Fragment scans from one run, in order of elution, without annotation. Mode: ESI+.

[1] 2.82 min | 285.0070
65.0077 3
70.0325 15
80.0185 3
92.0197 62
93.0227 4
95.0561 2
108.0166 100
109.0198 4
110.0336 7
112.0566 4
120.0530 2
129.9912 12
130.0386 4
131.9881 2
138.0302 5
144.0561 2
146.0358 4
155.9883 74
156.9910 4
157.9830 2
158.0719 2
179.0980 2
204.1195 3
205.1140 6
224.1472 4
249.1458 2
266.1709 41
267.1744 5

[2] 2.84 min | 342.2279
70.0323 39
84.0138 5
86.0664 25
110.0444 5
116.0444 9
120.0536 3
125.9983 3
130.0394 5
132.0764 7
138.0663 4
146.0375 4
183.0918 18
183.1291 31
184.0735 3
185.0792 4
197.1110 4
211.1256 7
229.1376 100
230.1401 9
247.1300 5
265.1399 10
266.1453 5
279.1569 20
280.1610 6
297.1676 28
298.1711 6
323.1864 5
340.2122 4

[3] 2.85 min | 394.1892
70.0343 17
84.0145 21
84.0502 13
86.0666 71
110.0432 20
116.0423 19
120.0535 59
121.0564 13
130.0249 13
130.0381 15
131.0232 16
136.0507 25
158.0623 30
159.0681 18
160.0509 15
166.0645 48
169.1102 13
175.0654 16
185.0774 18
190.0620 14
197.1113 15
201.1039 39
231.0807 14
235.0924 21
241.0783 21
261.1455 100
262.1470 31
392.2133 14

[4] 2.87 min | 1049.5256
169.1119 4
197.1102 7
215.1211 2
353.2089 2
362.1835 2
369.1686 8
426.1981 2
468.2410 8
469.2475 2
525.2659 3
589.2619 7
607.2745 4
660.3363 4
688.3300 15
689.3340 4
754.3289 4
771.3704 2
789.3788 7
790.3858 4
874.4771 2
884.4511 3
902.4672 8
903.4700 3
950.4500 4
951.4610 2
1031.5166 3
1032.5094 3
1049.5249 100

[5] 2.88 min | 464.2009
75.9893 8
84.0501 9
86.0653 9
110.0439 12
116.0426 7
120.0543 22
129.0759 17
130.0240 13
136.0368 20
139.0877 37
152.0336 23
159.0699 9
161.9993 36
166.0641 19
170.0360 7
179.0282 28
201.1050 8
233.0410 13
256.1037 7
274.1158 15
276.1282 7
292.1263 26
300.1312 13
308.0757 11
318.1447 24
335.1777 10
336.1557 100
337.1631 8

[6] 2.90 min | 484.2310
70.0331 4
86.0665 9
110.0446 6
116.0432 6
120.0546 6
123.0535 13
129.0768 7
152.0343 9
159.0661 6
178.0138 6
187.0566 6
189.0699 9
201.1044 6
256.1022 16
274.1157 34
275.1212 5
288.1325 10
292.1280 34
293.1302 7
302.1137 7
306.1426 11
315.1805 5
316.1275 5
334.1404 84
335.1436 14
352.1504 100
353.1531 13
482.2811 4

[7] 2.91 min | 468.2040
86.0660 5
110.0442 5
120.0546 5
123.0541 8
129.0768 7
130.0247 4
136.0367 16
139.0871 9
140.0901 4
152.0342 21
156.0533 4
159.0700 6
161.9982 5
179.0271 4
183.1279 4
185.0762 8
256.1057 10
274.1162 17
275.1141 5
276.1315 7
292.1274 30
293.1299 8
300.1345 10
318.1447 29
319.1491 5
335.1713 8
336.1554 100
337.1581 22

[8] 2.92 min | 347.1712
72.0489 15
84.0130 5
86.0661 24
110.0433 7
120.0549 25
124.0490 7
127.0058 8
129.0781 5
130.0402 7
132.0546 5
132.0766 14
136.0363 13
139.0612 6
142.0616 16
144.0564 11
146.0377 5
152.0476 40
170.0596 100
171.0666 6
185.0758 7
188.0716 77
189.0785 7
204.1214 6
218.1112 6
281.0776 10
299.0902 13
309.0799 7
327.0846 12

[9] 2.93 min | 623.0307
289.9309 5
331.9439 7
351.9494 7
393.9621 15
413.9705 9
415.9640 10
455.9826 12
457.9778 5
475.9889 15
477.9836 29
540.0034 79
541.0049 9
558.0148 26
623.0320 100

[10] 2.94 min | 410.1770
84.0139 7
84.0498 5
86.0654 12
110.0437 12
116.0439 6
120.0545 18
127.0860 6
130.0289 6
136.0505 29
137.0509 5
146.0027 10
153.0177 10
156.0541 7
159.0613 100
160.0657 11
161.0783 10
188.0508 5
200.0182 17
229.1368 8
234.0592 6
248.0435 9
249.0829 5
266.0565 7
267.0970 6
288.1807 6
306.1922 5
374.1525 5
408.2393 7

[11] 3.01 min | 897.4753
116.0431 4
155.0578 5
183.1290 6
211.1277 6
233.1318 7
256.1135 9
301.1008 10
369.1699 7
369.2040 15
387.2153 100
388.2178 19
398.1588 9
399.1682 3
418.2116 3
483.2529 10
500.2994 4
511.2498 38
512.2473 12
514.2844 4
556.2336 4
597.3584 14
598.3638 4
608.3080 3
665.3231 3
766.3739 7
767.3827 3
879.4561 4
897.4733 45

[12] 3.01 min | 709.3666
84.0505 10
86.0658 20
110.0435 49
120.0547 9
129.0775 25
136.0507 29
159.0682 10
166.0635 9
188.0500 10
211.1313 9
213.1033 14
216.1044 9
226.1386 11
317.1370 9
410.2672 16
484.2817 16
556.2864 18
556.7821 14
570.2798 55
570.7856 27
622.0316 36
623.0352 12
626.8238 14
627.3300 21
627.8169 12
706.3555 9
707.3269 16
709.3645 100

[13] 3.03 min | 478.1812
75.9898 25
99.0523 35
107.0580 30
110.0425 30
120.0544 25
129.0767 27
130.0246 38
135.0560 37
136.0499 32
142.0083 21
143.9874 25
153.0674 91
161.9999 88
171.0807 33
179.0281 70
189.0133 29
203.0554 83
210.0759 29
228.0887 100
233.0433 35
246.1000 47
264.1559 32
275.1354 19
285.1122 20
313.1075 33
331.1201 98
403.1450 29
476.2366 19

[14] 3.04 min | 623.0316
84.0504 11
101.0426 5
129.0767 100
130.0799 7
200.1200 31
229.1369 6
242.1702 6
309.1427 16
313.1756 13
327.1555 20
331.9446 5
375.2158 12
393.9632 9
408.2523 9
413.9724 6
415.9658 8
426.2649 27
427.2671 7
440.2444 12
455.9823 9
475.9886 9
477.9844 20
540.0039 50
541.0082 6
558.0143 15
620.3671 14
620.8699 12
623.0323 59

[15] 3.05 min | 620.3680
84.0496 10
86.0663 6
129.0768 100
130.0794 8
197.1455 6
200.1205 36
242.1707 6
309.1430 13
313.1750 18
327.1550 18
375.2143 14
398.2672 6
408.2524 13
415.9647 5
426.2637 37
427.2687 7
440.2446 12
441.2440 6
455.9818 7
475.9877 7
477.9846 19
540.0029 53
541.0046 5
554.8196 8
555.3209 5
558.0132 15
568.3418 8
620.3687 49

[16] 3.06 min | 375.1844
118.0380 9
120.0540 18
130.0396 35
132.0556 28
144.0564 21
146.0360 48
154.0989 8
158.0372 76
159.0398 10
159.0702 22
160.0520 11
166.1009 7
170.0385 63
171.0416 8
175.0649 12
184.1128 22
188.0495 35
202.1401 10
212.1091 7
220.1514 14
229.1387 17
311.1622 34
312.1647 8
329.1748 100
330.1776 18
331.1852 7
357.1712 11
375.1819 72

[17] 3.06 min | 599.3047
70.0329 11
86.0672 7
130.0247 9
131.0578 6
136.0514 10
159.0609 18
169.1117 13
208.0412 22
238.0555 16
239.0587 6
254.1342 5
256.0659 9
274.0801 10
279.1199 100
280.1215 17
287.1304 11
289.1344 10
305.1395 6
322.1748 9
324.6544 9
381.1615 6
452.2051 8
512.2053 13
520.2668 6
520.7659 7
577.2888 8
596.2465 6
597.2838 5

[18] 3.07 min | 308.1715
93.0393 3
95.0552 3
107.0574 3
110.0069 14
110.0444 5
120.0535 7
122.0545 3
130.0226 3
132.0559 3
134.0712 5
135.9889 22
136.9938 3
137.0207 16
144.0571 4
146.0383 4
148.0517 16
152.0315 3
153.0176 100
154.0016 7
154.0201 9
167.0951 4
194.0614 3
235.1633 4
245.0558 5
261.1814 3
262.1698 5
264.1842 4
265.1833 3

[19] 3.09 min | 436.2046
75.9898 6
84.0139 3
97.0721 2
99.0519 5
109.0735 4
115.9894 3
127.0860 15
129.0405 4
130.0246 5
142.0074 3
143.9874 4
159.0611 100
160.0645 9
161.0578 4
161.9995 23
163.0030 2
170.0052 2
179.0274 23
180.0307 2
184.0949 3
187.0330 2
202.1068 16
203.1101 2
233.0421 8
287.1284 22
288.1309 3
359.1536 7
360.1581 2

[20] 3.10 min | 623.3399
129.0769 5
226.1004 6
269.9236 5
331.9422 12
351.9506 8
393.9622 16
413.9688 10
415.9671 10
455.9829 19
457.9757 7
475.9903 22
477.9868 38
540.0040 100
541.0057 11
558.0151 35

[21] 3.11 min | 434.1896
75.9896 9
84.0135 4
88.9750 2
97.0718 2
99.0517 6
109.0733 5
115.9892 4
127.0858 16
129.0404 4
130.0242 5
142.0078 5
143.9872 5
159.0612 100
160.0644 11
161.0582 4
161.9998 23
167.0664 2
170.0057 2
179.0274 20
184.0949 3
185.0800 2
187.0326 2
202.1073 13
203.1088 2
233.0419 7
287.1291 19
288.1325 3
359.1543 7

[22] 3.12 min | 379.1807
69.0360 16
84.0144 20
86.0668 11
105.0407 8
109.0735 7
110.0425 15
111.0891 18
120.0542 37
130.0242 27
136.0520 11
143.0630 16
156.0466 7
159.0612 18
161.0765 100
162.0808 17
171.0543 24
185.0758 7
188.0189 13
215.0910 14
217.0605 10
232.1189 14
233.1030 18
274.1652 27
318.1998 9
320.1768 10
321.1763 7
377.1978 11
377.2437 20

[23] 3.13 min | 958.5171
129.0792 9
156.0515 6
159.0725 8
163.0378 9
215.1237 7
229.0996 6
229.1386 9
274.1252 6
292.1415 19
293.1457 7
314.1242 8
427.2200 9
479.2247 6
500.1944 12
516.2216 9
585.2849 8
595.2455 7
599.2292 7
611.2977 6
613.2812 24
614.2830 12
696.3228 7
714.3650 7
726.3705 22
727.3795 11
827.4231 11
828.4232 7
958.5161 100

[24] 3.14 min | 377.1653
75.9901 2
84.0136 8
88.9754 2
97.0717 1
99.0514 1
104.9726 3
109.0732 5
122.0007 20
123.9972 1
127.0859 14
128.0903 1
130.0245 6
142.0082 6
159.0613 100
160.0642 8
161.0577 4
188.0173 8
202.1064 3
231.0891 1
234.0277 3
248.1159 5

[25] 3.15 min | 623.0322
187.0504 5
229.1377 13
286.1269 8
289.9294 4
329.9467 4
331.9440 8
351.9490 6
393.9642 17
413.9720 11
415.9664 10
455.9818 11
457.9828 6
475.9882 15
477.9841 33
540.0057 79
541.0048 9
558.0154 21
623.0315 100

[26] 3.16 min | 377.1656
75.9902 3
84.0136 13
95.0563 2
99.0510 3
104.9730 3
109.0731 9
110.0435 2
122.0006 19
123.0046 2
127.0860 16
130.0258 8
142.0080 8
157.0522 3
158.0383 3
159.0614 100
160.0637 10
161.0576 5
175.0657 4
182.0256 4
185.0793 2
187.0638 5
188.0181 7
203.0635 3
234.0281 3
248.1142 4
274.1667 2
334.1664 3
375.2161 3

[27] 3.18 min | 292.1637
91.0241 2
93.0407 4
95.0567 2
97.0371 3
105.0412 2
110.0432 6
119.0082 3
119.0580 3
120.0555 4
121.0509 2
132.0210 2
135.0946 2
136.0368 100
137.0219 11
145.0753 2
147.0567 3
150.0561 2
163.0666 2
163.0974 4
174.0605 2
177.1120 6
205.1132 5
219.1311 3
247.1639 2
275.1600 20
276.1652 4
290.1987 27
292.1643 40

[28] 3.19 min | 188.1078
67.0220 33
69.0371 13
77.0074 20
79.0232 100
80.0186 10
81.0394 51
82.0349 20
83.0174 21
83.0547 21
84.0494 8
91.0244 81
93.0272 8
94.0354 11
95.0181 8
95.0576 19
96.0532 9
97.0718 22
105.0145 23
105.0420 21
107.0588 22
108.0535 22
109.0629 15
115.0297 10
122.0688 10
124.0863 29
143.0477 9
150.0302 9
157.0515 11

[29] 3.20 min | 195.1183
70.0332 7
79.0233 6
91.0257 9
93.0407 7
95.0230 6
95.0584 6
97.0340 7
98.0328 5
103.0252 13
105.0419 100
107.0227 8
119.0566 7
133.0528 6
135.0202 17
136.0793 5
138.0292 5
145.0806 6
167.0509 5
168.0534 5

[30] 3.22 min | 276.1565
68.0166 7
80.0188 4
82.0215 3
93.0278 5
94.0352 12
95.0311 100
95.0567 2
96.0335 7
103.0262 3
118.0381 3
120.0554 2
132.0543 2
137.0205 2
138.1028 33
139.1065 3
150.1043 57
151.1069 7
153.0169 6
162.0801 17
163.0852 2
174.0800 2
188.1225 7
190.1036 2
205.1524 3
215.1350 3
230.1478 4
232.1634 60
233.1672 7

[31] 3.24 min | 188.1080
65.0070 6
67.0208 7
69.0377 3
77.0069 16
78.0130 2
79.0230 100
80.0225 7
81.0389 31
82.0345 59
83.0419 13
84.0493 3
91.0243 59
92.0304 8
94.0362 26
95.0205 8
95.0442 9
96.0520 15
97.0728 3
105.0163 14
105.0423 20
106.0380 2
107.0576 16
108.0531 25
109.0608 26
119.0338 7
122.0716 4
124.0863 24
143.0486 3

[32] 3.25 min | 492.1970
75.9895 13
99.0517 41
107.0577 14
130.0242 13
135.0555 31
143.9870 15
153.0678 87
157.0453 27
161.9995 68
179.0271 75
182.0790 14
185.0966 63
189.0738 14
210.0769 20
217.0711 100
218.0744 11
225.0773 11
228.0883 21
233.0421 41
242.1052 85
243.1081 14
260.1164 24
313.1100 21
331.1207 16
345.1378 65
346.1399 15
363.1485 15
417.1617 38

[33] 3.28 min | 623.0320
289.9286 4
290.9151 5
324.1666 14
331.9413 8
351.9499 7
393.9628 16
405.1706 9
413.9698 14
415.9658 11
423.1798 39
424.1817 14
425.1829 9
439.1554 5
455.9798 13
457.9759 6
475.9895 16
477.9848 34
540.0034 84
541.0048 8
558.0150 26
623.0312 100

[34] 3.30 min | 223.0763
81.0391 3
91.0249 3
95.0550 3
107.0326 8
108.0404 46
109.0488 39
110.0456 6
121.0492 59
122.0571 15
123.0594 3
125.0448 4
133.0506 12
134.0579 3
135.0666 35
136.0738 5
147.0695 7
149.0813 5
150.1053 7
159.0693 5
161.0836 4
161.1094 4
162.0919 3
163.0960 4
177.1178 100
178.1208 5
187.1016 7
205.1139 70
206.1183 7

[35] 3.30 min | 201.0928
67.0216 14
69.0372 3
71.0169 13
79.0237 5
81.0396 7
85.0385 2
91.0241 25
92.0270 3
93.0401 36
95.0210 3
95.0561 100
96.0587 6
98.0679 2
105.0174 3
107.0589 5
109.0372 2
109.0729 28
110.0755 2
113.0326 3
117.0431 5
119.0580 14
128.0350 2
137.0715 17
147.0813 2
158.0961 2
159.0944 2
170.0577 2
186.0899 2

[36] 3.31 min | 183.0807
67.0211 28
71.0147 7
72.0475 9
77.0076 10
79.0226 14
80.0256 7
81.0375 11
91.0247 70
93.0398 49
95.0201 14
95.0562 100
96.0583 9
105.0164 13
105.0417 7
107.0228 4
109.0740 21
115.0291 10
118.9901 6
119.0579 14
123.0179 5
123.0552 4
128.0359 4
129.0421 5
137.0720 17
141.0428 4
147.0572 11
167.0171 6
168.9975 5

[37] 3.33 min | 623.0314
331.9425 10
351.9504 7
353.9450 5
393.9626 17
413.9698 8
415.9666 10
455.9818 17
457.9801 5
475.9901 17
477.9842 32
540.0031 84
541.0070 8
558.0147 23
623.0319 100

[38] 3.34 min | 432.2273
120.0395 11
124.0857 12
130.0393 17
137.0701 9
138.0288 13
139.0875 9
144.0573 30
146.0359 72
152.0837 12
156.0427 11
159.0674 14
168.0444 17
170.0396 11
185.0733 14
188.0504 100
189.0553 15
200.0371 22
210.1304 15
228.1420 15
231.0815 9
246.1556 21
268.0848 11
284.1352 23
286.1509 18
302.1473 43
303.1794 19
416.2380 11
430.2247 9

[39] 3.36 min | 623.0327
287.9348 4
289.9289 4
331.9418 8
351.9492 7
353.9439 4
393.9627 13
395.9584 4
413.9698 9
415.9678 8
455.9805 15
457.9783 5
475.9883 15
477.9827 29
540.0032 79
541.0057 9
558.0151 24
623.0308 100

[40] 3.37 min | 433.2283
102.0263 21
120.0562 28
123.0535 22
130.0251 36
139.0863 28
144.0566 31
146.0354 41
148.0363 73
150.0676 20
156.0541 31
159.0665 38
170.0372 100
188.0513 67
189.0519 22
206.0967 20
228.0860 27
248.1424 23
256.1379 43
275.0894 24
301.1446 22
337.1788 20
376.2382 23
385.1829 20
385.2335 19
414.2400 21
418.2494 23
431.2041 23
431.2352 30

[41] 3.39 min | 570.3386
84.0495 5
86.0660 9
104.0789 27
110.0437 4
120.0528 5
124.9746 7
184.0526 100
185.0588 9
186.0888 4
187.0655 5
258.0988 4
310.1650 4
327.1352 3
336.1753 4
385.1770 5
397.2371 4
412.2026 7
420.2838 7
452.2373 7
509.3157 4
516.3113 3
534.3085 5
552.3253 10
553.3304 5
567.2833 5
567.3326 6
568.3242 9
570.3412 10

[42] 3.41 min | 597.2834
86.0660 24
109.0744 19
110.0429 25
116.0442 21
120.0549 24
122.0008 58
130.0248 20
133.0762 19
136.0517 22
152.0331 65
187.0536 30
189.0704 36
241.1057 20
243.1234 19
251.0538 100
297.1582 18
299.1866 21
311.1859 42
329.2016 57
347.2114 23
450.2197 22
468.2372 18
549.2592 21
579.2706 37
580.2720 28
594.3218 29
595.3375 29
597.2834 72

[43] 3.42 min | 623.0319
289.9298 6
331.9419 11
351.9509 6
353.9465 5
373.9567 4
393.9625 18
413.9695 11
415.9668 8
455.9840 13
457.9778 5
475.9886 15
477.9853 29
540.0031 83
541.0074 9
558.0145 24
623.0314 100

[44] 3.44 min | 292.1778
91.0244 3
93.0407 3
95.0543 2
103.0265 2
105.0421 7
107.0219 3
110.0433 3
115.0255 2
117.0409 4
119.0590 2
120.0539 6
130.0394 13
132.0556 100
133.0595 7
136.0371 5
137.0719 3
145.0395 2
146.0719 2
147.0906 2
150.0685 5
151.0875 2
175.0307 2
178.0651 7
221.1502 2
239.1573 3
244.1530 2
276.1853 5
290.1994 4

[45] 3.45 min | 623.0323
331.9447 8
351.9498 6
393.9622 13
413.9694 11
415.9648 12
455.9844 14
457.9800 4
475.9880 16
477.9842 32
478.9847 4
540.0032 82
541.0067 9
558.0152 28
623.0316 100

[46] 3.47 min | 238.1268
82.0361 9
91.0238 8
93.0395 4
94.0358 96
95.0397 7
105.0413 6
108.0531 11
119.0574 6
120.0535 7
122.0334 100
123.0395 9
124.9976 4
132.0563 11
159.0869 5
164.0331 7
164.1206 11
165.0396 13
174.1069 24
178.0477 39
179.0541 33
180.0615 6
192.0614 5
192.1181 73
193.1209 8
210.1304 7
220.1160 14
221.1124 6
236.1300 75

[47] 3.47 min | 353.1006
91.0229 5
106.0373 6
107.0591 5
110.0407 5
119.0583 8
120.0569 5
133.0747 5
136.0891 8
144.0583 6
146.0369 7
146.0750 5
147.0578 6
156.0575 5
174.1064 7
187.1159 5
188.0890 5
206.0994 6
217.1513 24
218.1554 5
226.1381 6
245.1499 8
263.1591 27
264.1635 6
318.1961 5
332.2131 8
333.2114 6
351.1721 6
351.2544 100

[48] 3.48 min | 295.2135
79.0238 7
91.0255 7
95.0216 6
107.0573 10
109.0724 6
117.0420 6
122.0702 15
131.0588 6
136.0511 9
145.0766 9
151.0880 8
153.0171 15
163.0904 8
164.0754 8
165.1070 6
192.1538 29
206.1068 6
206.1351 72
207.1384 15
208.1510 7
217.1536 6
234.1826 6
235.0919 10
236.0976 18
247.1637 15
251.1570 5
277.2153 6
293.1717 100

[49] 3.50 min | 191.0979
84.0500 8
94.0335 4
98.9464 5
103.0269 5
105.0415 21
107.0322 5
108.0515 4
129.0462 4
133.0780 8
135.0286 4
135.0653 12
143.0462 6
144.0808 5
146.0349 9
147.0343 4
161.0538 4
163.0641 100
164.0683 12
189.0527 9
191.0988 29

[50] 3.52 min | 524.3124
120.0558 5
126.0001 6
127.0067 19
145.0187 3
146.0356 7
185.0777 100
186.0854 52
187.0869 7
188.0513 6
230.0783 42
231.0836 3
277.1655 3
281.1639 3
336.2087 12
337.2093 3
385.2279 3
403.2339 25
404.2379 8
405.2310 4
419.2277 5
462.3070 3
478.3042 3
480.3205 11
481.3283 5
504.3018 3
521.2743 3
521.3216 5
522.3075 9

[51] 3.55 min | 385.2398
79.0221 4
102.0267 6
103.0269 6
105.0415 100
106.0459 7
110.0430 6
116.0422 4
119.0580 5
120.0538 4
130.0394 8
144.0561 47
145.0598 4
168.1537 4
170.0382 6
172.1103 4
223.1253 7
241.1386 27
242.1417 5
256.1409 45
257.1452 4
263.1600 5
266.1463 5
284.1490 5
286.1881 6
366.2517 4
383.1909 6
383.2375 8
385.2391 52

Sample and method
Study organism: Several mushrooms species
Acquired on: impact HD
Setting: wild collected, mushroom festival, rural
Extract: methanol
Material: mushroom fruiting body tissue
Study: Mount Pisgah Mushrooms 2019 Samples
Repository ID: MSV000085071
